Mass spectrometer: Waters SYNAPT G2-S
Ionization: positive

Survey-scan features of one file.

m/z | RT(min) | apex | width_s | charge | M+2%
375.052 | 2.59 | 1.5e3 | 20 | - | -
245.061 | 2.59 | 1.4e3 | 12 | - | -
232.072 | 2.59 | 9.1e2 | 14 | - | -
323.058 | 2.59 | 7.8e2 | 9 | - | -
209.023 | 2.59 | 6.4e2 | 21 | - | -
261.074 | 2.59 | 6.1e2 | 9 | - | -
352.039 | 2.59 | 5.9e2 | 9 | - | -
322.954 | 2.59 | 5.5e2 | 8 | - | -
210.066 | 2.59 | 5.3e2 | 8 | - | -
113.017 | 2.59 | 5.2e2 | 11 | - | -
200.983 | 2.59 | 4.4e2 | 9 | - | -
178.995 | 2.59 | 4.2e2 | 8 | - | -
127.006 | 2.59 | 3.8e2 | 18 | - | -
411.179 | 2.60 | 3.6e3 | 16 | 1 | -
205.988 | 2.60 | 1.4e3 | 7 | - | -
201.991 | 2.60 | 8.8e2 | 26 | - | -
288.996 | 2.60 | 8.2e2 | 15 | - | -
100.968 | 2.60 | 7.2e2 | 31 | - | -
213.032 | 2.60 | 5.2e2 | 36 | - | -
203.021 | 2.60 | 5.0e2 | 13 | - | -
141.039 | 2.60 | 4.3e2 | 8 | - | -
162.964 | 2.62 | 9.7e2 | 33 | - | -
344.054 | 2.62 | 7.5e2 | 21 | - | -
272.992 | 2.62 | 7.2e2 | 11 | - | -
323.077 | 2.62 | 6.9e2 | 8 | - | -
292.987 | 2.64 | 5.7e2 | 32 | - | -
204.973 | 2.64 | 5.6e2 | 8 | - | -
422.061 | 2.64 | 5.4e2 | 10 | - | -
145.015 | 2.64 | 5.4e2 | 17 | - | -
128.985 | 2.64 | 4.4e2 | 21 | - | -
144.019 | 2.64 | 3.7e2 | 7 | - | -
310.049 | 2.64 | 3.7e2 | 8 | - | -
242.933 | 2.65 | 1.4e3 | 16 | - | -
173.026 | 2.65 | 9.8e2 | 40 | - | -
203.967 | 2.65 | 9.2e2 | 23 | - | -
152.903 | 2.65 | 8.5e2 | 86 | - | -
156.957 | 2.65 | 6.3e2 | 38 | - | -
299.035 | 2.65 | 5.8e2 | 14 | - | -
423.055 | 2.65 | 4.1e2 | 14 | - | -
335.128 | 2.67 | 2.7e3 | 15 | - | -
